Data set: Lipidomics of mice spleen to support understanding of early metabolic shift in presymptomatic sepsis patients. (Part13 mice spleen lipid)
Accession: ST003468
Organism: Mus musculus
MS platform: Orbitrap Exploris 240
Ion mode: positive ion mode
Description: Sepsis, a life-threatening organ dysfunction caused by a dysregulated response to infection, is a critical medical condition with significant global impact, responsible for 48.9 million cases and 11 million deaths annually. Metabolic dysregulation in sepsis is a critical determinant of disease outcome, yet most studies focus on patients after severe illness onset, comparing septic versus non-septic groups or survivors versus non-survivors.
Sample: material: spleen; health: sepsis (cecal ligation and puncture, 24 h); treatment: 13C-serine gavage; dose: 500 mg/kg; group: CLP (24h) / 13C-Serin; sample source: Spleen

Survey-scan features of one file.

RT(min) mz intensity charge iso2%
14.52 1430.346 3.2e5 - -
14.53 1041.246 1.1e6 1 58
14.53 1040.245 9.8e5 - -
14.53 830.700 3.1e5 - -
14.54 1234.364 7.6e5 1 98
14.54 1296.283 5.8e5 - -
14.55 592.676 1.2e6 1 -
14.55 1310.303 7.4e5 - -
14.55 1372.279 3.0e5 - -
14.56 962.322 1.2e6 1 99
14.56 1368.275 4.4e5 1 -
14.57 650.645 2.5e6 1 29
14.57 672.627 1.2e6 1 30
14.57 723.734 4.7e5 - -
14.58 844.278 7.8e5 - -
14.58 845.278 7.0e5 1 46
14.59 1217.403 3.4e6 1 74
14.59 1230.409 2.1e6 1 100
14.59 1229.400 1.1e6 - -
14.59 355.070 7.1e5 - -
14.59 203.086 7.0e5 - -
14.59 1297.286 5.3e5 1 -
14.59 1429.377 5.0e5 1 -
14.59 624.629 4.1e5 - -
14.59 1175.351 3.4e5 - -
14.59 1400.246 2.7e5 - -
14.60 1216.402 2.7e6 - -
14.60 1356.322 1.5e6 1 -
14.60 1215.386 7.1e5 - -
14.60 1111.290 5.6e5 1 64
14.60 299.062 5.6e5 - -
14.60 1294.285 5.6e5 1 -
14.60 1354.337 4.8e5 1 -
14.60 268.978 3.7e5 - -
14.60 512.416 3.5e5 - -
14.60 774.566 3.1e5 - -
14.62 548.504 6.0e5 - -
14.62 1235.325 4.2e5 1 66
14.62 701.522 3.0e5 - -
14.62 569.434 3.0e5 - -
14.63 1204.314 3.7e6 1 -
14.63 1262.362 3.0e6 1 102
14.63 832.278 1.0e6 1 62
14.63 1130.333 1.0e6 1 93
14.63 1248.340 4.9e5 1 64
14.63 705.579 4.2e5 - -
14.63 1040.247 3.9e5 - -
14.63 700.626 3.8e5 - -
14.64 1260.376 1.0e6 1 -
14.65 1085.346 7.5e5 1 63
14.65 1084.345 6.8e5 - -
14.66 658.612 1.4e6 1 -
14.66 709.719 5.1e5 1 -
14.67 1057.277 2.4e6 1 -
14.67 1056.276 2.3e6 - -
14.67 636.629 1.9e6 1 17
14.67 1060.277 8.7e5 - -
14.67 618.619 6.5e5 1 -
14.67 556.442 3.0e5 - -
14.67 1253.230 2.9e5 - -
14.67 278.893 2.9e5 - -
14.68 1484.439 3.2e6 1 -
14.68 1443.167 2.2e6 1 86
14.68 1463.329 1.6e6 1 -
14.68 1442.167 1.5e6 - -
14.68 1443.642 1.3e6 1 -
14.68 1483.426 9.8e5 - -
14.68 1446.638 9.3e5 - -
14.68 1428.376 9.1e5 1 -
14.68 1410.357 8.5e5 1 109
14.68 1444.096 8.3e5 - -
14.68 355.070 6.8e5 1 -
14.68 359.029 5.6e5 - -
14.68 1432.365 3.9e5 - -
14.68 1457.416 3.8e5 1 107
14.68 1380.420 3.3e5 1 -
14.68 1192.267 3.3e5 - -
14.68 1220.343 3.3e5 - -
14.68 361.224 3.0e5 - -
14.68 360.858 3.0e5 - -
14.68 360.608 2.9e5 - -
14.68 361.108 2.8e5 - -
14.68 220.935 2.8e5 - -
14.69 1407.361 6.9e5 1 89
14.69 1469.427 6.7e5 - -
14.69 1382.418 4.3e5 1 -
14.69 285.010 2.8e5 - -
14.70 846.695 9.0e5 1 24
14.71 1416.278 1.9e6 1 -
14.72 872.710 6.5e5 1 -
14.72 896.711 3.0e5 1 -
14.75 997.310 9.6e5 1 60
14.75 996.310 8.4e5 - -
14.75 1201.410 7.0e5 1 64
14.75 1200.410 5.7e5 - -
14.75 1173.378 4.9e5 1 63
14.75 1172.377 3.8e5 - -
14.75 1362.308 3.3e5 1 -
14.75 1186.381 3.2e5 1 -
14.76 966.263 1.9e6 1 82
14.76 1413.373 9.5e5 - -
14.77 670.635 1.4e6 1 11
14.77 846.293 8.8e5 1 65
14.77 1265.376 8.4e5 - -
14.77 709.528 4.4e5 - -
14.77 1064.426 3.3e5 1 74
14.78 607.566 1.8e6 1 13
14.78 684.650 1.5e6 1 10
14.78 341.305 1.2e6 1 -
14.78 1472.337 9.5e5 1 -
14.78 1373.381 8.0e5 - -
14.78 715.546 6.7e5 1 -
14.78 625.577 6.3e5 1 -
14.78 1288.102 5.0e5 1 40
14.78 1308.382 4.8e5 1 -
14.78 698.666 4.4e5 1 -
14.78 705.517 3.7e5 - -
14.82 892.280 3.3e5 - -
14.83 1234.321 3.3e5 1 94
14.83 1250.336 2.8e5 1 60
14.84 202.078 2.8e6 - -
14.84 1368.183 2.4e6 1 -
14.84 1290.420 1.7e6 1 -
14.84 1304.428 1.4e6 1 -
14.84 1424.245 1.2e6 1 -
14.84 1161.183 9.8e5 1 49
14.84 1249.234 7.9e5 - -
14.84 1303.420 7.1e5 - -
14.84 1263.198 6.2e5 1 -
14.84 1310.305 6.0e5 1 45
14.84 203.086 4.9e5 - -
14.84 634.647 4.7e5 - -
14.84 1294.286 3.8e5 - -
14.84 802.389 3.5e5 - -
14.84 908.791 3.3e5 1 -
14.84 1298.285 2.9e5 - -
14.84 1185.305 2.9e5 1 -
14.86 1250.234 9.9e5 1 81
14.86 1159.182 8.3e5 1 -
14.86 1263.586 7.8e5 1 74
14.86 997.311 5.3e5 1 -
14.86 1429.352 3.9e5 1 90
14.86 1289.406 3.4e5 - -
14.86 759.567 3.1e5 - -
14.86 683.595 2.7e5 - -
14.87 996.309 4.4e5 - -
14.87 1329.319 3.6e5 1 -
14.87 299.062 3.5e5 - -
14.87 355.070 3.4e5 - -
14.87 1456.438 3.3e5 1 -
14.88 1204.348 4.8e5 1 -
14.88 359.029 3.6e5 - -
14.88 917.255 2.8e5 2 -
14.89 1278.332 1.7e6 1 -
14.89 1335.396 9.4e5 - -
14.89 1037.342 8.1e5 1 65
14.89 1036.341 7.4e5 - -
14.89 1334.396 6.7e5 - -
14.89 684.615 5.2e5 - -
14.89 1482.383 3.5e5 1 74
14.90 1414.373 1.1e6 1 44
14.91 672.627 3.0e6 1 19
14.91 632.634 1.2e6 1 -
14.91 723.734 1.2e6 1 19
14.91 688.602 3.7e5 1 -
14.92 964.338 2.8e6 1 84
14.92 1158.362 3.4e5 1 -
14.93 918.299 4.3e5 1 60
14.93 828.650 3.1e5 - -
14.94 758.670 2.9e6 1 13
14.94 1364.279 2.8e6 1 -
14.94 744.654 2.1e6 1 15
14.94 738.550 1.3e6 1 -
14.94 732.617 1.3e6 1 12
14.94 800.717 7.0e5 1 -
14.94 786.701 5.7e5 1 -
14.94 788.678 5.6e5 1 -
14.94 753.546 5.2e5 1 26
14.94 1336.246 3.5e5 1 83
14.97 908.298 3.0e5 - -
14.98 833.584 1.6e6 1 21
14.98 1146.327 1.6e6 1 -
14.98 1457.329 1.0e6 1 37
14.98 818.614 1.0e6 - -
14.98 1454.329 8.4e5 - -
14.98 1339.302 6.5e5 1 -
14.98 1338.303 4.2e5 - -
14.98 1203.391 4.1e5 1 56
14.98 816.603 3.7e5 - -
14.98 1202.390 3.3e5 - -
14.99 1398.266 2.5e6 1 -
14.99 1275.430 6.8e5 1 65
14.99 1274.429 4.9e5 - -
15.01 1383.401 3.8e5 1 90
15.04 1138.443 3.3e5 - -
15.04 953.263 3.0e5 2 -
15.06 1041.283 1.2e6 1 57
15.06 1455.330 1.1e6 1 -
15.06 1040.282 1.0e6 - -
15.06 1139.446 4.8e5 1 46
